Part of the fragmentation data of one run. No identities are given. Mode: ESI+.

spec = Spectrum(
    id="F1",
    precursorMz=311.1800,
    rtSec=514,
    mz=[151.0827, 193.1331, 195.1079, 237.0959, 255.1335, 265.1846, 266.1631, 275.3217, 293.1912, 294.2234],
    int=[4.2, 7.4, 100.0, 24.6, 7.2, 11.5, 7.4, 4.4, 30.4, 8.3]
)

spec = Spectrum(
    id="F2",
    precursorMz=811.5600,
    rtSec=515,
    mz=[208.0660, 318.1134, 434.6954, 436.3054, 498.0403, 519.3636, 604.6941, 606.2999, 626.8638, 654.5984, 691.5648, 723.6320, 724.7659, 765.7115, 776.6732, 779.6257, 793.3879, 794.4796],
    int=[36.8, 23.2, 32.2, 100.0, 22.9, 30.0, 83.8, 28.0, 32.5, 54.0, 22.8, 25.9, 63.7, 34.8, 27.2, 94.5, 50.5, 31.8]
)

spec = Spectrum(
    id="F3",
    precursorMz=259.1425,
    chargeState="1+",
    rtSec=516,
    mz=[137.0681, 149.0349, 174.9691, 185.0734, 199.0812, 201.1134, 203.0915, 213.0591, 215.1346, 217.0688, 226.1947, 227.1503, 231.1145, 241.1491, 242.1363, 259.1456],
    int=[6.3, 8.9, 5.4, 10.3, 6.0, 15.9, 76.0, 5.0, 9.8, 100.0, 6.4, 9.4, 12.0, 37.1, 14.0, 6.4]
)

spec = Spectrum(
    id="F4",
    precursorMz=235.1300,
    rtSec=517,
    mz=[149.1012, 179.1077, 189.1517, 217.1583, 217.7686],
    int=[4.1, 23.4, 10.2, 100.0, 7.5]
)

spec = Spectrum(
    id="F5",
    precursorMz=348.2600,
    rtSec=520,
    mz=[213.0796, 264.2499, 265.2422, 288.1676, 290.2739, 292.2221, 306.1740, 306.9879, 313.3748, 316.1205, 330.2853, 331.2250],
    int=[15.9, 16.0, 4.6, 6.4, 5.2, 100.0, 44.7, 4.7, 5.6, 9.7, 36.1, 23.0]
)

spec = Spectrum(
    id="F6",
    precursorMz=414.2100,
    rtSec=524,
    mz=[195.2507, 255.1263, 293.3018, 295.3496, 297.3059, 312.2522, 313.2841, 330.3281, 340.2946, 351.3277, 353.2984, 354.1863, 355.1600, 378.2656, 379.2634, 395.3949, 396.2920, 397.2875],
    int=[9.7, 11.2, 9.1, 12.0, 9.3, 13.6, 12.0, 12.8, 11.9, 9.1, 14.5, 15.5, 11.0, 10.8, 24.2, 22.4, 96.4, 100.0]
)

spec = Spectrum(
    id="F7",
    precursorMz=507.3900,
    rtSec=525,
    mz=[132.0698, 376.2978, 377.2370, 395.3152, 405.3386, 407.3268, 408.2582, 420.3960, 433.0687, 447.2416, 449.3374, 461.3983, 475.3522, 489.3167, 490.3507],
    int=[100.0, 33.2, 6.5, 41.0, 4.3, 4.3, 7.5, 10.3, 4.2, 9.9, 10.4, 4.3, 16.2, 36.5, 4.3]
)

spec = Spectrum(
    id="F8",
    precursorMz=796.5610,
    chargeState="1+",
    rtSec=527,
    mz=[420.4160, 421.3904, 530.2337, 695.0992, 698.7324, 699.4075, 710.2318, 711.5765, 719.3447, 729.5109, 731.8602, 735.8273, 736.5045, 760.9482, 761.6296, 764.8660, 778.5906, 779.6140],
    int=[19.4, 100.0, 14.5, 20.5, 18.8, 18.1, 19.2, 27.8, 14.2, 24.8, 15.5, 22.8, 24.0, 32.0, 18.8, 16.0, 58.4, 23.1]
)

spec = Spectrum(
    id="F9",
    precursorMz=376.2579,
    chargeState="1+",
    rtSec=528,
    mz=[293.2452, 302.2840, 358.3138, 359.1566],
    int=[100.0, 52.0, 98.0, 4.7]
)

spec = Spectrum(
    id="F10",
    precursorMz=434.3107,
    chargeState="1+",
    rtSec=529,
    mz=[97.0050, 262.1086, 318.3083, 326.1053, 334.7714, 352.7820, 374.2017, 376.3151, 377.3781, 381.4285, 384.8369, 406.2091, 416.3885, 417.3495],
    int=[5.6, 4.7, 6.3, 5.6, 23.4, 4.2, 9.6, 100.0, 26.1, 15.5, 24.8, 8.0, 26.2, 15.5]
)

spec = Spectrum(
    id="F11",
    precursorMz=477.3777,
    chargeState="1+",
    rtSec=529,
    mz=[102.1393, 209.1488, 376.3042, 377.3128, 378.3111, 459.2657],
    int=[100.0, 12.5, 58.4, 28.7, 9.0, 5.5]
)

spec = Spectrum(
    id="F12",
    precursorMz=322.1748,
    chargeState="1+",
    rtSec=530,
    mz=[148.9724, 219.0854, 220.1676, 223.0970, 238.1692, 248.1846, 250.2270, 263.3197, 266.2531, 278.2821, 286.2614, 287.2060, 290.2961, 291.1298, 303.2279, 304.1750, 305.2650, 322.1792],
    int=[4.1, 4.6, 4.1, 4.5, 15.0, 10.6, 14.5, 4.6, 5.2, 4.4, 7.5, 4.3, 45.5, 4.8, 13.0, 50.0, 11.1, 100.0]
)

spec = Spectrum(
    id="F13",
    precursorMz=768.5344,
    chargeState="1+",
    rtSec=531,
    mz=[264.2228, 364.3353, 393.4749, 416.3134, 441.2915, 467.5428, 496.3584, 580.9571, 584.2772, 586.2770, 623.3444, 681.7144, 707.6073, 709.5258, 714.2209, 740.9292, 750.8458, 751.5652],
    int=[34.6, 18.0, 28.9, 18.4, 26.6, 38.9, 23.6, 18.0, 23.6, 19.2, 19.2, 51.3, 23.0, 25.0, 20.1, 22.1, 100.0, 88.0]
)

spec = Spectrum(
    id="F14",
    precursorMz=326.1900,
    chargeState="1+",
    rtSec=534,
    mz=[153.1134, 165.0655, 177.0185, 179.0607, 195.0454, 197.0926, 207.0738, 225.0637, 265.1761, 280.2953, 290.2394, 308.2202, 309.1845],
    int=[6.2, 18.2, 11.1, 11.3, 8.2, 5.9, 100.0, 23.4, 6.9, 20.5, 8.4, 76.5, 36.9]
)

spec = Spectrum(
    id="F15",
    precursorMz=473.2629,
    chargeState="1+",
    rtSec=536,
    mz=[221.1625, 239.1534, 253.2347, 265.2171, 353.2692, 357.3962, 374.3286, 397.3539, 399.3177, 413.1854, 415.2679, 417.3549, 425.3970, 438.4139, 441.3548, 454.4060, 455.3638, 456.3317],
    int=[16.4, 11.4, 34.6, 37.9, 10.9, 13.4, 100.0, 16.7, 13.4, 33.7, 20.5, 22.7, 9.9, 11.1, 70.4, 21.9, 79.2, 36.5]
)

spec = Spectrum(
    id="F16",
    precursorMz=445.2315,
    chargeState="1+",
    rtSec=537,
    mz=[197.1854, 239.1852, 311.1374, 313.0302, 341.1549, 369.2213, 371.3220, 377.3061, 385.2434, 387.2509, 389.2710, 399.2804, 409.2595, 410.4095, 413.1930, 427.3541, 429.0425],
    int=[4.9, 4.3, 7.3, 5.4, 6.2, 4.8, 9.9, 4.5, 8.9, 9.6, 5.6, 6.3, 7.4, 5.8, 8.2, 26.8, 100.0]
)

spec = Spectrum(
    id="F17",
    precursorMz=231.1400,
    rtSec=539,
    mz=[107.0500, 109.0772, 121.0568, 123.0736, 135.1681, 137.1464, 147.1186, 149.1487, 161.1427, 166.2155, 171.0854, 173.1475, 175.0846, 185.0955, 187.1451, 189.0765, 203.1039, 213.1620],
    int=[18.2, 68.0, 50.4, 44.5, 34.9, 15.6, 20.9, 22.6, 35.6, 10.7, 13.2, 18.3, 100.0, 13.4, 16.1, 62.6, 58.3, 59.5]
)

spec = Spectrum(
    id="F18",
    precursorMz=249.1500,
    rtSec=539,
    mz=[99.1166, 127.0145, 132.1404, 135.0890, 149.0114, 151.1486, 167.0923, 175.1805, 179.1803, 189.1039, 191.0708, 193.1538, 203.0938, 207.1420, 213.2082, 217.1265, 221.1310, 231.1347],
    int=[5.3, 54.3, 4.5, 8.7, 19.1, 4.3, 5.9, 7.1, 4.2, 18.7, 12.1, 4.4, 10.3, 8.3, 5.4, 14.3, 7.7, 100.0]
)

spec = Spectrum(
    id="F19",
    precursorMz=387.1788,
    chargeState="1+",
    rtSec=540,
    mz=[97.0780, 105.0554, 119.0207, 126.9679, 144.9935, 233.0672, 245.1853, 263.0647, 265.1676, 281.1280, 313.2233, 327.2701, 329.2927, 331.1734, 341.3445, 355.2886, 369.2330, 370.3190],
    int=[4.9, 100.0, 8.5, 14.7, 4.6, 6.8, 5.0, 18.5, 11.2, 46.7, 4.0, 5.4, 5.6, 13.9, 4.7, 7.7, 30.1, 7.5]
)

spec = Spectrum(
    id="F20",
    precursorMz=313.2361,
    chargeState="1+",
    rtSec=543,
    mz=[99.0949, 151.1516, 154.1891, 171.1082, 191.1049, 207.1790, 225.2174, 239.1479, 240.1006, 253.1530, 255.1868, 267.2521, 271.3344, 277.2587, 281.3120, 283.2312, 295.2560, 296.2505],
    int=[21.2, 4.9, 8.1, 17.6, 21.3, 14.0, 37.6, 8.9, 14.0, 19.4, 6.6, 29.7, 10.1, 14.2, 6.2, 19.2, 100.0, 12.0]
)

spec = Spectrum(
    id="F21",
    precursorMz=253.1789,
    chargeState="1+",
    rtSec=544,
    mz=[113.1311, 123.1225, 138.1462, 140.1342, 141.1875, 178.2197, 180.1891, 181.1931, 193.1357, 195.1351, 197.1618, 207.2188, 211.0906, 217.1751, 221.1015, 225.2201, 235.2232, 236.1691],
    int=[4.4, 4.0, 18.7, 5.4, 5.1, 5.8, 16.6, 21.5, 8.0, 84.0, 15.0, 10.5, 5.3, 13.2, 5.9, 8.3, 100.0, 20.1]
)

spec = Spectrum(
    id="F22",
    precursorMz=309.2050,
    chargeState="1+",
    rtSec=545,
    mz=[119.0573, 123.1277, 195.1086, 207.1102, 221.2026, 235.1152, 237.2003, 249.1648, 250.2199, 251.1904, 252.2310, 253.1140, 263.2684, 267.2180, 273.1917, 277.1589, 281.2169, 291.2249],
    int=[9.3, 6.4, 51.0, 19.5, 7.8, 14.3, 5.8, 6.3, 6.5, 11.4, 5.4, 21.4, 10.2, 6.0, 9.0, 24.0, 9.5, 100.0]
)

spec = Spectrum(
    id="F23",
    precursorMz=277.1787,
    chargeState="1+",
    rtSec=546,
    mz=[93.0696, 95.0853, 109.1009, 121.0279, 135.0800, 137.0956, 149.0228, 149.0591, 155.1060, 177.0904, 189.1267, 201.1266, 203.0694, 215.1422, 217.1578, 221.1163, 259.1683, 277.1758],
    int=[20.9, 6.2, 88.0, 4.9, 16.5, 24.5, 26.1, 100.0, 5.9, 7.8, 14.2, 5.5, 10.8, 21.8, 34.0, 15.9, 28.3, 53.2]
)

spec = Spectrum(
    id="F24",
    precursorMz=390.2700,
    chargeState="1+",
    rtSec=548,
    mz=[209.1577, 292.1986, 293.2649, 302.2343, 306.2253, 307.2880, 308.2836, 316.2638, 327.3080, 330.2835, 332.3095, 346.2163, 354.2266, 358.2767, 360.3590, 371.2616, 372.3257, 373.3080],
    int=[6.5, 5.9, 19.1, 6.5, 71.3, 39.1, 25.6, 19.1, 5.9, 7.6, 6.2, 5.5, 6.3, 6.9, 7.6, 15.8, 100.0, 24.4]
)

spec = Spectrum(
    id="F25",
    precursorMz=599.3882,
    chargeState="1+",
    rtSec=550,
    mz=[138.0465, 166.1841, 184.1200, 210.1607, 216.1053, 224.1958, 298.1719, 302.1824, 385.3244, 416.2862, 424.4127, 467.3998, 538.3505, 539.4317, 567.4653, 581.3095],
    int=[7.7, 4.9, 8.9, 15.1, 68.6, 34.0, 99.8, 38.4, 86.0, 58.8, 6.9, 100.0, 6.9, 4.3, 6.1, 10.0]
)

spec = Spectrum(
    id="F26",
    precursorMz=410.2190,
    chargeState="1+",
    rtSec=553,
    mz=[156.1071, 254.1319, 297.2499, 309.2422, 319.1679, 326.1745, 327.1403, 336.1912, 349.3136, 374.4499, 375.3395, 376.3624, 377.2966, 378.3505, 391.3812, 392.2768, 393.2477, 395.3478],
    int=[12.5, 14.0, 11.6, 16.2, 9.0, 14.4, 37.3, 34.5, 9.0, 10.8, 10.7, 13.8, 15.3, 11.8, 38.7, 100.0, 37.0, 8.6]
)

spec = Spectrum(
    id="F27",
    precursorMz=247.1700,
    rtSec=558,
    mz=[125.1336, 177.0858, 191.1555, 201.1710, 203.1834, 219.1791, 229.1701],
    int=[4.3, 6.9, 100.0, 67.0, 6.2, 38.8, 26.5]
)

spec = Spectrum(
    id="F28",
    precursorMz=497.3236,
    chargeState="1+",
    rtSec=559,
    mz=[365.3987, 367.1821, 409.4559, 410.3134, 411.2935, 423.4649, 433.4015, 436.3658, 437.4003, 439.1432, 440.1429, 441.2190, 461.4101, 464.4356, 465.3848, 478.5029, 479.4608, 480.3759],
    int=[5.5, 6.1, 7.5, 100.0, 5.9, 7.4, 5.1, 7.6, 13.8, 26.7, 5.3, 8.6, 5.1, 5.9, 19.1, 11.2, 42.4, 24.4]
)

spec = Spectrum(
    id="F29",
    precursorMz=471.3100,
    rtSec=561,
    mz=[123.1165, 162.0756, 184.1688, 202.1067, 221.1501, 284.1847, 302.1953, 324.2161, 331.1852, 371.2164, 424.3045, 471.3047],
    int=[9.0, 6.9, 4.9, 12.2, 3.8, 4.8, 8.4, 13.3, 25.7, 83.7, 9.1, 100.0]
)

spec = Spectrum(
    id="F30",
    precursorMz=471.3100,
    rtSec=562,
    mz=[184.1561, 302.1887, 331.1889, 371.2313, 371.8820, 411.2338, 412.3452, 415.2239, 424.2720, 441.4119, 453.3745],
    int=[4.2, 6.5, 18.9, 100.0, 5.4, 4.2, 5.2, 5.4, 16.8, 7.5, 10.0]
)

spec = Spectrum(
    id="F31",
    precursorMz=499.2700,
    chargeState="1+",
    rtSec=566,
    mz=[116.1310, 184.2198, 198.2232, 295.3209, 302.2007, 359.2238, 399.3285, 410.2457, 411.2479, 412.2665, 425.3464, 439.3175, 440.2517, 441.3752, 455.2439, 467.2904, 481.3822, 482.3077],
    int=[32.0, 93.4, 14.1, 13.9, 52.9, 12.5, 93.0, 17.4, 26.2, 100.0, 17.3, 32.8, 13.8, 44.7, 15.0, 25.4, 82.2, 22.4]
)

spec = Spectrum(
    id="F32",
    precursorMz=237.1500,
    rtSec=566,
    mz=[116.9677, 119.0489, 121.0645, 134.9781, 135.0800, 137.0593, 138.0910, 149.0592, 153.0906, 195.0354, 219.1371, 219.1737, 237.1478],
    int=[52.3, 10.2, 6.6, 7.4, 7.3, 8.5, 4.1, 4.2, 6.7, 100.0, 12.7, 6.8, 95.8]
)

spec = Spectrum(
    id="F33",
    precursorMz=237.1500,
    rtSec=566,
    mz=[99.0761, 121.0621, 135.0922, 153.0697, 163.1165, 167.1211, 177.1041, 179.1519, 181.1682, 191.1516, 193.2020, 195.0659, 201.1796, 209.1954, 219.1685],
    int=[4.2, 50.6, 6.1, 6.9, 5.8, 6.7, 7.3, 12.7, 7.6, 8.1, 5.2, 59.9, 5.4, 9.3, 100.0]
)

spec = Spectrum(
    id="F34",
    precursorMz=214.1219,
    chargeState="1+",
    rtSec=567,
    mz=[98.1310, 99.0224, 111.1148, 122.1617, 131.1533, 138.0923, 139.1787, 141.1299, 153.1665, 154.1729, 158.0315, 168.0557, 169.0894, 171.1568, 179.1299, 186.2381, 196.2224, 197.2040],
    int=[10.3, 16.7, 4.9, 4.6, 4.2, 31.0, 16.1, 8.0, 33.6, 42.2, 39.9, 8.6, 6.3, 10.2, 13.9, 15.8, 100.0, 40.8]
)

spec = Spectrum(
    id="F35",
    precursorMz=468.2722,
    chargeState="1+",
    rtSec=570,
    mz=[243.1801, 333.1083, 392.2411, 407.3784, 408.2425, 409.3614, 410.3462, 411.3613, 412.2294, 422.3010, 424.3334, 431.5208, 432.4113, 433.4195, 436.3674, 438.4138, 450.3763, 451.4003],
    int=[11.3, 10.7, 13.0, 15.4, 31.7, 14.1, 80.7, 17.2, 11.0, 15.3, 10.3, 10.9, 11.4, 23.3, 31.7, 11.6, 100.0, 56.4]
)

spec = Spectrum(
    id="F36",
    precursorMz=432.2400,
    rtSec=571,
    mz=[320.1941, 321.0415, 322.9219, 344.0840, 369.3066, 374.2780, 387.2110, 396.4061, 397.2239, 413.2117, 414.2476, 415.2704, 432.2458],
    int=[4.2, 6.0, 6.0, 4.9, 5.2, 4.1, 49.2, 11.4, 4.7, 6.1, 51.2, 100.0, 34.1]
)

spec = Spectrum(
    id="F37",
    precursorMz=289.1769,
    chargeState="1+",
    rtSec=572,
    mz=[123.0583, 149.0018, 167.0746, 189.1113, 229.1107, 231.1794, 233.1483, 243.1477, 245.1705, 247.1880, 253.1798, 257.2346, 261.1525, 270.2909, 271.1617, 272.1439],
    int=[4.4, 11.3, 6.8, 6.7, 10.4, 9.6, 8.2, 16.0, 6.1, 8.5, 8.0, 4.3, 13.5, 6.9, 100.0, 10.7]
)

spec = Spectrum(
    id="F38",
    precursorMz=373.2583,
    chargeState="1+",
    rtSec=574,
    mz=[271.1588, 299.1778, 313.1658, 316.2200, 317.1453, 327.1779, 337.2647, 341.2949, 355.2367, 356.1650],
    int=[5.4, 5.9, 6.3, 5.9, 100.0, 6.2, 5.3, 6.7, 74.5, 58.0]
)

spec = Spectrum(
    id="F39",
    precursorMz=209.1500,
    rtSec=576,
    mz=[109.0891, 123.1315, 135.1001, 139.0503, 149.0906, 153.1223, 163.1698, 165.1897, 167.1195, 181.1867, 191.1714],
    int=[34.4, 37.8, 10.9, 13.2, 17.6, 100.0, 27.9, 40.3, 25.4, 20.6, 83.6]
)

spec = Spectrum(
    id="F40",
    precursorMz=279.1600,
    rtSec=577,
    mz=[109.1263, 123.0991, 149.0965, 151.1488, 181.1829, 195.1568, 203.1722, 205.0926, 219.2494, 221.1680, 223.1602, 233.1775, 235.2533, 237.1987, 243.2505, 247.2364, 251.2437, 261.2137],
    int=[5.0, 7.2, 13.0, 7.9, 4.6, 5.9, 6.3, 64.4, 9.7, 20.3, 12.5, 18.7, 4.4, 6.2, 17.9, 12.3, 4.5, 100.0]
)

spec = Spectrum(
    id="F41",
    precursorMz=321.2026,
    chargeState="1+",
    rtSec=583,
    mz=[245.1413, 291.1766, 303.2098],
    int=[100.0, 10.4, 13.5]
)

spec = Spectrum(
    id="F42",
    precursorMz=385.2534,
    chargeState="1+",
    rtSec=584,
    mz=[118.9103, 241.1284, 249.0780, 265.0844, 269.2570, 285.1447, 311.2015, 313.2896, 325.2245, 327.2483, 329.2124, 335.7859, 338.2696, 339.1966, 349.3091, 353.2579, 367.2145, 368.3165],
    int=[11.3, 6.3, 16.6, 34.6, 4.9, 5.4, 7.3, 6.0, 11.4, 8.5, 9.0, 11.0, 5.8, 29.0, 10.1, 75.0, 100.0, 17.0]
)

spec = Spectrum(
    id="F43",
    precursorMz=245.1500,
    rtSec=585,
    mz=[95.1229, 123.0788, 135.1085, 149.0182, 162.0686, 171.0874, 173.0836, 175.1664, 185.0613, 187.1817, 189.0603, 199.1834, 201.1621, 203.0929, 209.1798, 213.1160, 217.2332, 227.0954],
    int=[7.9, 22.6, 8.8, 28.5, 12.1, 15.6, 8.2, 17.7, 8.6, 44.6, 32.2, 7.2, 22.7, 52.1, 7.5, 7.3, 74.5, 100.0]
)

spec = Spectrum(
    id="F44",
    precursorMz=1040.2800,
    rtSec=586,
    mz=[231.1608, 354.1772, 591.2532, 595.6265, 621.4329, 716.4443, 733.7271, 775.1222, 793.7117, 838.1853, 894.1271, 924.4596, 952.5923, 982.7676, 1002.3345, 1004.7444, 1005.5212, 1023.8070],
    int=[4.3, 5.0, 4.3, 4.2, 4.1, 4.3, 4.7, 7.5, 4.1, 11.2, 6.8, 9.1, 7.0, 7.0, 9.6, 15.3, 100.0, 20.7]
)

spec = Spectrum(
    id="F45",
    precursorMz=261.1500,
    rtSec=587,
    mz=[139.1293, 149.0862, 185.2283, 187.0573, 191.0974, 197.1491, 198.1418, 201.0520, 203.1238, 205.0868, 215.1024, 217.1150, 219.2338, 233.1732, 243.1568],
    int=[22.0, 9.6, 9.7, 4.1, 6.4, 8.9, 6.2, 9.4, 15.2, 11.2, 21.7, 11.0, 10.1, 17.8, 100.0]
)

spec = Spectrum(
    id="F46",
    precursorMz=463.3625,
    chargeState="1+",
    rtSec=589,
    mz=[376.3358, 407.1587, 445.2671, 446.2451],
    int=[100.0, 20.0, 12.8, 13.0]
)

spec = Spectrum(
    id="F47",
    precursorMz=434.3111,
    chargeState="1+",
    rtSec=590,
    mz=[115.0752, 129.0904, 147.0124, 184.1693, 249.1586, 334.2010, 350.2422, 376.2585, 380.3012, 398.3133, 416.2893],
    int=[20.4, 11.5, 4.3, 5.7, 17.0, 11.5, 77.8, 50.2, 4.2, 6.5, 100.0]
)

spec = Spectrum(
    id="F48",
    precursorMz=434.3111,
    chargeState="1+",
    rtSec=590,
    mz=[376.2908, 398.3940, 416.3287, 417.2274],
    int=[13.6, 5.8, 100.0, 18.3]
)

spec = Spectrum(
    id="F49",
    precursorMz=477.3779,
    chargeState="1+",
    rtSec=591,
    mz=[102.1049, 364.3352, 376.3130, 377.2871, 378.2872, 390.3064, 419.3968, 445.2595, 459.3571, 460.3031],
    int=[100.0, 6.0, 72.8, 44.9, 11.3, 11.0, 4.8, 5.1, 18.7, 10.7]
)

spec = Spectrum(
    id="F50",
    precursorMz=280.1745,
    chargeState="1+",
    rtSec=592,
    mz=[89.0266, 90.0959, 123.1020, 145.0430, 146.0545, 151.0655, 152.0435, 207.0132, 208.0050, 221.1799, 223.1752, 224.2099, 225.1372, 235.2138, 239.2513, 245.3092, 263.2427, 264.1338],
    int=[18.8, 5.7, 6.4, 30.7, 29.6, 14.6, 5.5, 14.9, 12.7, 8.3, 10.9, 5.9, 10.2, 11.8, 7.3, 24.1, 100.0, 45.7]
)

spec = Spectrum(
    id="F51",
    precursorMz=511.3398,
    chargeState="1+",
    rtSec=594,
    mz=[379.3838, 409.6681, 410.2957, 411.4355, 412.2614, 413.1084, 435.3480, 437.4088, 451.3893, 453.3563, 465.3729, 479.3884, 493.3638, 494.3218, 502.9419, 511.3351],
    int=[4.2, 5.2, 58.4, 14.8, 100.0, 4.1, 11.9, 4.9, 13.0, 81.6, 5.6, 6.5, 32.4, 10.2, 6.7, 17.6]
)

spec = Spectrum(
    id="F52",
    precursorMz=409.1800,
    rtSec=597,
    mz=[243.1258, 309.2202, 326.1927, 327.1656, 336.2736, 349.2692, 374.3370, 377.2752, 390.3304, 391.2673, 392.2727],
    int=[7.0, 4.4, 17.2, 60.9, 55.2, 4.8, 7.4, 5.2, 12.3, 17.0, 100.0]
)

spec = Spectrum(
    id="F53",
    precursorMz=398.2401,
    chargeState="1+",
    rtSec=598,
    mz=[265.2357, 296.3217, 324.2327, 326.3557, 335.2939, 338.2698, 339.3084, 340.3119, 352.2486, 353.2307, 356.2065, 362.3220, 363.2766, 365.2957, 366.3408, 379.2740, 380.3015, 381.2543],
    int=[6.3, 10.3, 14.9, 6.3, 14.3, 17.6, 8.6, 10.7, 8.5, 36.9, 11.5, 9.9, 31.6, 9.6, 51.9, 12.5, 100.0, 84.8]
)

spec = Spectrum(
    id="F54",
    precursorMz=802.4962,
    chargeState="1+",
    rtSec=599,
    mz=[461.0677, 535.2335, 536.3315, 603.7148, 617.6467, 663.8029, 673.5201, 684.4281, 699.5538, 701.6355, 712.5277, 744.5400, 758.9467, 762.2212, 767.4611, 768.8177, 784.6160, 785.4771],
    int=[35.7, 24.8, 35.7, 26.7, 100.0, 23.9, 25.0, 40.6, 29.8, 27.6, 25.3, 43.5, 27.1, 34.0, 78.7, 25.1, 75.9, 29.8]
)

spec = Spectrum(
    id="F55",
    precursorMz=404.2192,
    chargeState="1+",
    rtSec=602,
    mz=[251.1609, 292.2010, 302.1851, 376.2583, 386.2792],
    int=[6.2, 37.5, 15.1, 100.0, 12.2]
)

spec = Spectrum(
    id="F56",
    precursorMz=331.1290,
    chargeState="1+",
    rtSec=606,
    mz=[83.0381, 149.0747, 175.0215, 181.0709, 196.1765, 209.0870, 227.0501, 231.0276, 247.2347, 273.2969, 275.0671, 285.2324, 295.2822, 313.2034, 314.2725],
    int=[7.6, 6.5, 60.1, 8.2, 4.8, 8.6, 7.7, 39.9, 5.9, 4.4, 100.0, 4.8, 5.6, 48.1, 5.1]
)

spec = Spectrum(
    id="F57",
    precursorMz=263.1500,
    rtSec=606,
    mz=[123.0799, 135.0800, 141.0905, 149.0591, 149.0955, 163.1109, 175.1109, 189.1266, 207.1009, 217.1214, 244.1408, 245.1550],
    int=[4.8, 6.4, 100.0, 16.0, 5.6, 5.0, 4.2, 22.3, 5.0, 38.5, 6.8, 9.5]
)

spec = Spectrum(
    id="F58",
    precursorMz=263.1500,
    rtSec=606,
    mz=[123.0920, 132.0683, 141.0073, 149.0523, 189.0703, 191.1290, 203.1033, 205.1176, 207.1238, 217.1402, 221.1721, 235.2218, 244.1495, 245.1993],
    int=[8.3, 10.9, 100.0, 14.3, 6.2, 4.1, 4.9, 6.7, 7.8, 34.2, 13.1, 6.3, 6.7, 67.4]
)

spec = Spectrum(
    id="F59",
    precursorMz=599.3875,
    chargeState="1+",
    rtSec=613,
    mz=[159.0619, 166.1773, 184.1048, 216.0918, 224.1767, 298.2000, 302.1660, 385.2748, 459.3402, 467.3569, 499.3669, 581.3521],
    int=[4.2, 4.9, 56.4, 64.0, 9.4, 100.0, 28.2, 21.4, 7.9, 36.1, 89.7, 5.1]
)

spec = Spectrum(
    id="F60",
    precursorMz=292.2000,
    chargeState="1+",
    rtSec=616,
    mz=[165.1983, 170.1542, 179.1921, 180.1276, 209.1674, 218.1694, 231.1767, 232.1901, 233.2070, 234.1908, 236.1822, 246.2141, 256.2527, 257.2577, 264.2213, 273.2702, 274.2076, 275.2496],
    int=[4.4, 4.6, 5.3, 4.4, 6.3, 5.1, 7.0, 9.0, 4.6, 6.6, 4.3, 7.1, 9.3, 4.5, 8.3, 6.0, 100.0, 22.0]
)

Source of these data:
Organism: Homo sapiens
Acquired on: LTQ Orbitrap Velos
Method: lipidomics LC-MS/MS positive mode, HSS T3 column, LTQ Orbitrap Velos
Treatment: icMERS-CoV infection
Time: 24 h
Material: primary human airway epithelial cells
Data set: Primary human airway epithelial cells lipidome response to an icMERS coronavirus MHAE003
